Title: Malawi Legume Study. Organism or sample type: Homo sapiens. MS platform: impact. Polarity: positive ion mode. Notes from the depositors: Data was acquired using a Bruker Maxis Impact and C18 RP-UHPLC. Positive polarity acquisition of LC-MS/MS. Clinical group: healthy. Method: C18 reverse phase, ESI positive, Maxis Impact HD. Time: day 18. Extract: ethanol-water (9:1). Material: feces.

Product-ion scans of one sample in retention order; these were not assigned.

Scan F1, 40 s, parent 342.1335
105.0332;13,107.0465;12,114.0370;14,122.0586;13,126.0378;14,143.0618;10,152.0656;9,160.0406;32,163.0784;49,189.0691;80,190.0720;19,192.0829;8,229.0630;17,277.0997;8,323.1054;100,324.1098;38,325.1052;15,340.1307;10

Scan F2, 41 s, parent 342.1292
105.0334;13,107.0491;13,114.0367;4,122.0594;6,128.0491;5,136.0757;7,160.0410;10,163.0758;35,189.0341;4,189.0687;80,191.0685;7,229.0661;5,305.0669;6,323.1049;100,324.1046;21,325.0975;4,340.1252;4,340.1588;4

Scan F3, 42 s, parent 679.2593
136.0669;5,252.9486;6,326.0699;5,337.0634;9,337.1018;32,338.1082;5,361.9371;6,365.1355;100,366.1393;13,367.1414;8,389.8539;6,488.1039;6,493.5023;6,505.0636;6,512.1485;5,539.0945;6,569.9764;7,622.0188;7

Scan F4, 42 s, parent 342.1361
105.0321;4,107.0518;9,160.0411;9,163.0765;34,189.0697;74,190.0715;8,191.0807;6,199.0464;3,211.0624;3,229.0608;15,295.1113;6,305.0982;7,323.0529;4,323.1063;100,324.1075;38,325.1046;11,340.1011;6,340.1335;16

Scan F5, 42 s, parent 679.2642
126.0529;5,158.9955;4,220.7542;6,252.8597;4,266.0223;7,320.0853;5,335.7806;4,337.1077;34,338.1133;8,359.1062;4,365.1348;100,366.1397;16,428.0489;4,511.9977;5,541.2511;5,556.6060;5,576.0236;5,637.5719;9

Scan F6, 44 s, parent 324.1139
87.0251;8,107.0472;11,121.0666;9,133.0332;14,133.0518;13,160.0454;16,163.0853;14,174.0539;12,189.0698;100,190.0712;17,191.0839;10,208.8628;14,229.0590;17,231.0300;8,259.0513;9,277.0963;9,305.1349;9,324.1099;35

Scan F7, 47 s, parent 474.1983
75.0435;9,161.0655;8,166.0895;9,177.0258;7,178.0864;8,216.0602;8,217.9690;7,293.1230;14,310.1263;100,311.1419;15,328.1370;18,386.7577;9,399.4897;8,417.0626;7,436.1655;7,456.1799;22,469.0645;11,474.2013;16

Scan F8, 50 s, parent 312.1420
91.0530;5,110.9753;5,120.0794;9,145.0718;5,149.0605;100,162.0238;6,175.0068;5,197.1320;7,211.0725;5,213.1266;8,215.1364;7,234.1202;5,248.1323;12,249.1653;6,276.1233;17,277.1235;7,294.1411;13,294.9942;4

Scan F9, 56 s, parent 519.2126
118.0627;15,146.0565;37,160.0870;8,163.8132;11,188.0669;100,195.9626;8,205.0962;76,206.1027;13,264.9079;7,298.1057;10,331.0601;7,333.3574;7,337.0686;8,337.1034;14,346.0519;8,418.1598;9,456.0201;8,507.0030;11

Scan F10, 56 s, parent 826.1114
130.0447;5,146.0607;7,188.0708;17,205.0976;19,206.1049;5,227.0920;5,228.9100;5,285.0693;5,288.9449;5,351.9601;4,355.0205;6,398.0884;6,540.0042;11,551.4588;5,557.0339;5,576.7159;6,622.0276;100,623.0367;9

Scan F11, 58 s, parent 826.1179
146.0605;12,188.0733;21,203.0558;4,203.0679;6,205.0961;35,265.9431;4,331.9594;8,351.9604;6,393.9727;8,404.6771;5,491.7464;5,495.9906;4,525.1619;4,540.0020;14,621.9476;5,622.0271;100,623.0260;11,660.2379;5

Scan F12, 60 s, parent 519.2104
124.0163;8,126.0555;8,133.0742;9,140.9990;8,146.0623;22,188.0697;100,189.0761;15,197.0101;10,205.0976;94,206.0910;12,210.9228;9,301.0874;9,324.8558;10,386.9918;12,408.7097;8,454.9189;12,462.4395;10,497.0662;8

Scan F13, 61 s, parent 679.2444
83.0200;4,327.0806;5,337.1057;39,338.1083;17,339.9210;4,365.0631;5,365.1361;100,366.1352;17,367.1384;9,407.9886;4,429.9366;4,455.1168;3,537.0613;4,555.9443;4,571.9166;4,572.9073;4,575.5035;3,620.7936;3

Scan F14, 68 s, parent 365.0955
170.0614;72,173.0506;72,178.1326;75,219.0128;53,223.1600;58,224.0502;92,229.1052;78,243.0964;64,265.0285;81,265.0785;56,277.0221;100,317.2147;56,321.0647;72,324.1051;78,329.1230;67,337.2002;67,363.2164;89,363.3058;56

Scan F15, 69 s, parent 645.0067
177.1250;22,290.9275;23,290.9550;24,309.9804;27,315.1228;36,317.0799;44,323.8532;34,335.1619;25,336.9357;22,337.1057;80,362.8489;22,393.0527;22,404.8756;22,431.1100;22,444.0513;24,448.9889;26,459.6577;31,645.0136;100

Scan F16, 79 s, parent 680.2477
306.7368;7,337.1051;37,338.1047;13,339.1216;9,355.1154;5,361.9086;5,365.1021;14,365.1353;100,366.1354;30,367.1413;9,382.9759;6,432.8961;6,476.9683;5,505.8287;5,563.3868;7,622.0217;6,651.2429;8,677.7064;6

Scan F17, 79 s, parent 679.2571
174.9591;7,222.9494;6,285.0362;6,289.9508;7,337.1061;39,338.0976;7,355.0183;6,365.1360;100,366.1370;26,393.4276;6,408.4291;6,412.3372;7,532.0416;7,540.8689;6,546.0098;6,582.9523;6,593.5196;6,622.0311;9

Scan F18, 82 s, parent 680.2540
126.0606;6,127.0401;6,306.0078;9,337.0720;11,337.1033;75,338.1119;7,355.3854;8,365.1339;100,366.1347;17,453.8468;7,457.0196;7,495.0114;6,498.4812;7,499.6001;7,507.3781;8,531.7261;6,584.9603;7,620.8494;8

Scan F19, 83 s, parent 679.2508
183.9215;7,204.1773;11,316.1036;8,326.0806;7,337.0213;7,337.1057;53,338.1035;12,339.8552;8,363.1185;11,365.1351;100,366.1394;28,367.1464;8,420.1537;8,455.0953;8,520.0912;7,531.1733;8,592.6104;6,631.1342;6

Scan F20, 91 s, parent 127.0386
81.0289;6,84.0801;5,84.9576;10,98.9998;7,102.9673;10,127.0380;100

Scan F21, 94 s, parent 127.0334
84.9592;100,86.9666;15,90.9445;8,99.0489;17,102.9689;29,104.0657;13,108.0436;45,109.0263;11,120.9565;12

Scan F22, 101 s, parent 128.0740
85.0688;27,87.0451;25,101.0563;25,109.0287;22,128.0716;100

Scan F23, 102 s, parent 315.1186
105.0325;10,149.0594;100,150.0620;11

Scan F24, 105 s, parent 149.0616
104.9609;2,105.0340;20,106.0358;4,122.0168;1,125.0438;3,130.0495;2,131.9998;2,138.0036;3,149.0588;100

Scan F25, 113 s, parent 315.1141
105.0334;17,149.0594;100,150.0630;11

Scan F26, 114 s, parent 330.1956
84.0809;4,105.0326;18,119.0471;4,121.0628;3,149.0593;100,150.0604;6,183.1567;4,184.1481;3,186.9958;3,189.1116;3,197.0749;4,241.1043;3,276.9932;3,282.0336;3,308.0753;3,315.1229;7,316.1324;5

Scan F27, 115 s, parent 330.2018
86.0974;4,105.0311;4,110.0760;4,130.0729;4,149.0596;100,172.1042;4,200.0438;4,201.1227;4,274.1466;7,319.3823;3,330.1987;7

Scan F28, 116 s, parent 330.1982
105.0295;6,120.0797;5,149.0592;100,150.0627;13,150.9703;3,156.0746;15,157.0789;4,165.0506;3,183.1520;6,211.1513;6,225.1284;7,247.2472;3,255.1422;5,257.9551;3,274.1539;8,284.0031;3,294.1835;6,315.1276;5

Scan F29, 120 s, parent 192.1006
107.9564;6,109.9419;7,139.9748;4,146.0274;5,146.0597;4,146.9800;9,148.0660;8,150.0850;6,167.9739;14,172.9546;6,181.0003;6,181.0335;8,192.1005;100

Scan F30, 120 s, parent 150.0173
84.9592;16,99.0030;17,104.0041;18,105.0328;100,106.0394;20,133.0838;18,139.0363;13,147.0293;16
